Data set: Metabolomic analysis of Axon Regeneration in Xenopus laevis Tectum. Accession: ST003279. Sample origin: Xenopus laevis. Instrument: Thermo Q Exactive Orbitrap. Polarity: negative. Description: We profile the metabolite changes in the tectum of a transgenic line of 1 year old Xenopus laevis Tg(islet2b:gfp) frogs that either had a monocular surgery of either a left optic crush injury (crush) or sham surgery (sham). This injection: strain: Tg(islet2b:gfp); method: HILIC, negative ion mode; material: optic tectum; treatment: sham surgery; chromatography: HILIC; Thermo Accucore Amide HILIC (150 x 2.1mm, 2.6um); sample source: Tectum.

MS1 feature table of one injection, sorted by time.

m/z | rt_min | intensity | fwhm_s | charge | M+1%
82.953 | 9.90 | 5.5e5 | 7 | - | -
186.103 | 9.90 | 2.1e5 | 7 | - | -
187.009 | 9.90 | 2.1e5 | 22 | - | -
160.841 | 9.90 | 1.8e5 | 7 | - | -
129.055 | 9.90 | 1.5e5 | 10 | - | -
80.974 | 9.90 | 1.1e5 | 9 | - | -
160.918 | 9.90 | 3.4e4 | 9 | - | -
99.925 | 9.92 | 4.9e5 | 10 | - | -
105.959 | 9.92 | 4.1e5 | 20 | - | -
215.033 | 9.92 | 3.4e5 | 5 | - | -
132.867 | 9.92 | 2.2e5 | 5 | - | -
221.053 | 9.92 | 1.6e5 | 5 | - | -
135.970 | 9.92 | 1.5e5 | 6 | - | -
134.864 | 9.92 | 1.3e5 | 5 | - | -
167.836 | 9.92 | 1.1e5 | 5 | - | -
217.030 | 9.92 | 1.1e5 | 4 | - | -
134.865 | 9.92 | 9.8e4 | 5 | - | -
256.050 | 9.92 | 9.8e4 | 4 | - | -
169.833 | 9.92 | 9.7e4 | 4 | - | -
131.915 | 9.92 | 8.0e4 | 7 | - | -
209.068 | 9.92 | 6.9e4 | 7 | - | -
136.862 | 9.92 | 6.6e4 | 3 | - | -
217.963 | 9.92 | 6.4e4 | 5 | - | -
245.947 | 9.92 | 6.3e4 | 6 | - | -
231.932 | 9.92 | 5.9e4 | 5 | - | -
245.043 | 9.92 | 5.8e4 | 5 | - | -
164.835 | 9.92 | 5.2e4 | 8 | - | -
223.050 | 9.92 | 5.2e4 | 7 | - | -
225.061 | 9.92 | 4.0e4 | 7 | - | -
243.968 | 9.92 | 3.4e4 | 4 | - | -
249.942 | 9.92 | 3.3e4 | 5 | - | -
186.103 | 9.96 | 1.6e5 | 15 | - | -
83.024 | 9.99 | 3.5e5 | 6 | - | -
134.035 | 9.99 | 1.1e5 | 7 | - | -
107.035 | 9.99 | 8.1e4 | 8 | - | -
136.891 | 10.01 | 4.6e5 | 13 | - | -
132.923 | 10.01 | 3.3e5 | 7 | - | -
101.023 | 10.04 | 6.8e4 | 5 | - | -
83.024 | 10.06 | 3.8e5 | 5 | - | -
242.944 | 10.06 | 1.2e5 | 71 | - | -
